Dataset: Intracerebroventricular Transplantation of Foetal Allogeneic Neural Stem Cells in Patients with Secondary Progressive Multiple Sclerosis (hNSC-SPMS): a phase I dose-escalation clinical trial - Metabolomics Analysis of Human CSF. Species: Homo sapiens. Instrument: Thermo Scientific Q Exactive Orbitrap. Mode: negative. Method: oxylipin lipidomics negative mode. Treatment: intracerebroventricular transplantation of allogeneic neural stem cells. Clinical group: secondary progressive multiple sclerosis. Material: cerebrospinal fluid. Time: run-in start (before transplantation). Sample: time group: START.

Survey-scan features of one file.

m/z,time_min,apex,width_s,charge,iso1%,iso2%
271.0128,4.84,2.5e5,2,-,-,-
526.0909,4.84,1.9e5,2,-,-,-
303.0025,4.84,1.5e5,2,-,-,-
337.2057,4.85,2.1e5,3,-,-,-
659.0820,4.86,6.5e4,2,-,-,-
388.0975,4.86,6.3e4,2,-,-,-
581.1400,4.86,5.2e4,4,-,-,-
239.4422,4.86,2.1e5,2,-,-,-
505.0515,4.86,1.4e5,6,-,-,-
659.0272,4.86,1.0e5,3,1,62,58
130.0399,4.86,9.4e4,26,-,-,-
443.3489,4.86,6.6e4,1,-,-,-
411.1581,4.86,5.8e4,15,-,-,-
158.8921,4.86,4.7e4,2,-,-,-
317.0549,4.86,3.7e4,2,-,-,-
315.0579,4.87,2.5e5,3,-,-,-
423.0741,4.87,2.4e5,3,1,36,41
297.2438,4.87,1.0e5,4,-,-,-
608.3572,4.87,8.8e4,2,-,-,-
316.0574,4.87,7.1e4,1,-,-,-
269.0340,4.87,6.2e4,2,-,-,-
615.0741,4.87,6.1e4,2,-,-,-
301.0231,4.87,1.4e5,4,-,-,-
586.9876,4.87,7.0e4,2,-,-,-
599.0596,4.87,4.8e4,3,-,-,-
229.1438,4.87,3.1e4,6,-,-,-
138.0549,4.87,2.9e4,16,-,-,-
565.1632,4.87,2.6e4,2,-,-,-
103.0387,4.88,1.1e5,14,-,-,-
299.2588,4.88,8.3e4,3,-,-,-
218.9821,4.88,4.7e4,14,-,-,-
300.0254,4.89,1.4e5,4,-,-,-
249.1493,4.89,6.7e4,2,-,-,-
143.0702,4.89,5.5e4,25,-,-,-
375.0241,4.89,4.7e4,3,-,-,-
429.2971,4.89,4.1e4,2,-,-,-
162.0187,4.89,3.3e4,17,-,-,-
159.1017,4.89,2.7e4,23,-,-,-
594.3417,4.89,2.7e4,2,-,-,-
171.1130,4.89,2.3e4,3,-,-,-
483.0408,4.89,1.2e5,2,-,-,-
109.0394,4.89,8.1e4,16,-,-,-
593.4536,4.89,8.0e4,4,1,52,-
146.9820,4.89,5.5e4,26,-,-,-
123.0551,4.89,4.6e4,24,-,-,-
145.0859,4.89,4.3e4,15,-,-,-
128.0341,4.89,4.2e4,16,-,-,-
451.0583,4.89,4.1e4,2,-,-,-
223.1176,4.89,3.0e4,2,-,-,-
127.0367,4.89,2.9e4,11,-,-,-
164.8946,4.89,2.9e4,23,-,-,-
208.9757,4.89,2.6e4,2,-,-,-
167.0817,4.89,2.5e4,24,-,-,-
127.0865,4.89,2.5e4,23,-,-,-
407.1873,4.90,1.4e5,6,1,23,-
171.0265,4.90,6.2e4,25,-,-,-
117.9274,4.90,6.0e4,23,-,-,-
485.0381,4.90,5.6e4,2,-,-,-
199.1333,4.90,4.3e4,25,-,-,-
135.0440,4.90,3.9e4,24,-,-,-
102.9554,4.90,3.3e4,13,-,-,-
509.0645,4.90,3.3e4,2,-,-,-
149.0710,4.90,3.3e4,24,-,-,-
185.0812,4.90,3.2e4,6,-,-,-
173.0297,4.90,3.0e4,4,-,-,-
397.1585,4.90,3.0e4,6,-,-,-
127.0388,4.90,2.8e4,6,-,-,-
134.0460,4.90,2.5e4,15,-,-,-
174.0012,4.90,2.3e4,7,-,-,-
160.8918,4.90,4.5e4,25,-,-,-
425.0542,4.90,3.8e4,4,-,-,-
257.2123,4.90,3.3e4,3,-,-,-
182.0815,4.90,3.0e4,4,-,-,-
423.1924,4.90,2.8e4,2,-,-,-
204.9399,4.90,2.8e4,24,-,-,-
134.8934,4.90,2.7e4,3,-,-,-
559.0384,4.90,2.6e4,2,-,-,-
594.1229,4.90,2.5e4,6,-,-,-
303.9888,4.90,2.1e4,12,-,-,-
289.9369,4.90,2.1e4,19,-,-,-
155.0816,4.91,4.6e4,15,-,-,-
156.8939,4.91,4.3e4,24,-,-,-
475.1750,4.91,2.6e4,5,-,-,-
255.1349,4.91,2.1e4,10,-,-,-
597.0811,4.91,1.8e5,3,1,57,36
566.3467,4.91,5.3e4,3,-,-,-
106.0397,4.91,5.0e4,15,-,-,-
142.0498,4.91,2.2e4,23,-,-,-
154.0500,4.91,2.1e4,19,-,-,-
113.0707,4.92,1.6e5,27,-,-,-
369.3010,4.92,6.9e4,3,-,-,-
275.1504,4.92,3.7e4,3,-,-,-
249.9782,4.92,3.5e4,23,-,-,-
181.0975,4.92,2.3e4,13,-,-,-
723.1082,4.92,2.3e4,2,-,-,-
633.0576,4.92,2.1e4,2,-,-,-
169.0861,4.92,2.1e4,12,-,-,-
164.9264,4.93,3.0e4,11,-,-,-
381.2317,4.93,9.6e4,3,1,19,-
638.3679,4.93,9.6e4,5,1,34,-
307.1950,4.93,7.4e4,3,-,-,-
467.1235,4.93,6.6e4,5,1,44,26
187.0969,4.93,5.0e4,25,-,-,-
445.3171,4.93,3.9e4,2,-,-,-
253.2171,4.93,3.0e4,23,-,-,-
499.0722,4.94,3.5e5,3,1,39,55
509.1006,4.94,3.2e5,3,1,41,27
301.0058,4.94,2.5e5,3,-,-,-
419.0509,4.94,2.0e5,3,1,30,24
343.0527,4.94,1.5e5,3,1,18,16
441.0327,4.94,1.4e5,3,1,30,18
553.1273,4.94,1.4e5,3,1,45,33
228.9658,4.94,1.3e5,2,-,-,-
445.0848,4.94,1.2e5,3,-,-,-
635.0368,4.94,8.1e4,3,1,55,83
608.3186,4.94,6.8e4,3,-,-,-
480.3093,4.94,6.7e4,3,1,30,-
271.0131,4.94,6.2e4,3,-,-,-
530.3022,4.94,5.4e4,2,-,-,-
302.0050,4.94,4.6e4,3,-,-,-
503.0668,4.94,3.8e4,2,-,-,-
526.0908,4.94,3.7e4,2,-,-,-
303.0024,4.94,3.6e4,2,-,-,-
418.9587,4.94,3.6e4,3,-,-,-
577.0883,4.94,3.1e4,3,-,-,-
347.0113,4.94,2.7e4,2,-,-,-
567.1427,4.94,2.4e4,2,-,-,-
532.2986,4.94,2.3e4,2,-,-,-
750.4572,4.94,2.3e4,2,-,-,-
645.0660,4.94,2.2e5,2,1,49,36
347.2441,4.94,1.4e5,3,1,21,-
509.0082,4.94,5.9e4,3,1,38,33
337.2151,4.94,4.7e4,3,-,-,-
377.0383,4.94,4.4e4,2,-,-,-
491.0904,4.94,3.2e4,2,1,43,-
409.1361,4.94,3.2e4,3,-,-,-
667.0472,4.94,2.5e4,2,-,-,-
639.0329,4.94,2.4e4,1,3,136,-
668.0478,4.94,2.2e4,1,-,-,-
664.3836,4.95,3.9e4,2,-,-,-
689.0930,4.95,2.9e4,2,-,-,-
112.0391,4.95,2.5e4,23,-,-,-
583.0291,4.96,7.5e4,3,1,47,39
425.2581,4.96,4.6e4,3,-,-,-
341.2699,4.96,2.8e4,2,-,-,-
647.1095,4.96,4.7e4,2,1,52,69
469.2838,4.96,2.7e4,2,-,-,-
270.2155,4.96,2.0e4,9,-,-,-
261.1346,4.97,4.1e4,3,-,-,-
520.3856,4.98,2.5e4,3,-,-,-
643.0869,4.99,5.6e4,2,1,46,37
650.4044,4.99,2.7e4,2,-,-,-
633.0581,4.99,2.5e4,3,1,61,-
423.0741,5.00,1.6e5,2,1,29,50
597.0812,5.00,1.6e5,3,1,58,34
635.4258,5.00,4.1e4,4,1,53,-
477.1290,5.00,4.0e4,2,-,-,-
567.4380,5.01,3.1e5,3,1,36,8
499.0725,5.01,2.6e5,3,1,34,56
343.0527,5.01,2.0e5,3,1,18,14
441.0327,5.01,1.6e5,3,1,29,14
302.0050,5.01,6.8e4,3,-,-,-
472.3280,5.01,4.3e4,3,1,36,-
727.4438,5.01,3.5e4,3,1,47,-
526.0906,5.01,2.8e4,3,-,-,-
253.0752,5.01,2.5e4,2,-,-,-
237.0437,5.01,2.4e4,3,-,-,-
301.0058,5.01,3.3e5,2,-,-,-
463.0958,5.01,2.8e5,2,1,38,24
419.0509,5.01,2.6e5,3,1,32,18
228.9658,5.01,1.4e5,2,-,-,-
553.1274,5.01,9.7e4,3,1,45,22
271.0133,5.01,8.0e4,2,-,-,-
377.0383,5.01,5.7e4,2,-,-,-
347.0114,5.01,4.6e4,2,-,-,-
303.0024,5.01,4.5e4,2,-,-,-
627.4956,5.01,2.6e4,4,-,-,-
585.4492,5.01,2.3e4,3,-,-,-
255.2329,5.02,2.7e5,5,1,16,-
347.2441,5.02,1.6e5,2,1,25,-
283.2644,5.02,1.6e5,4,1,21,-
227.2013,5.02,8.0e4,2,-,-,-
337.2153,5.02,7.0e4,3,-,-,-
463.2340,5.02,6.8e4,25,-,-,-
446.1611,5.02,5.1e4,3,-,-,-
192.9281,5.02,3.5e4,14,-,-,-
281.2487,5.02,2.8e4,6,-,-,-
566.3466,5.03,2.8e5,2,1,27,6
226.0064,5.03,1.6e5,5,1,8,-
227.0040,5.03,1.2e5,6,-,-,-
544.3857,5.03,1.1e5,3,1,32,-
323.2205,5.03,5.9e4,4,-,-,-
299.2018,5.03,5.5e4,2,-,-,-
185.1176,5.03,4.6e4,25,-,-,-
452.2785,5.03,4.0e4,2,-,-,-
451.0586,5.03,3.5e4,6,-,-,-
634.3342,5.03,3.2e4,2,-,-,-
351.2519,5.03,3.2e4,4,-,-,-
241.2171,5.03,2.8e4,3,-,-,-
116.9196,5.03,2.4e4,12,-,-,-
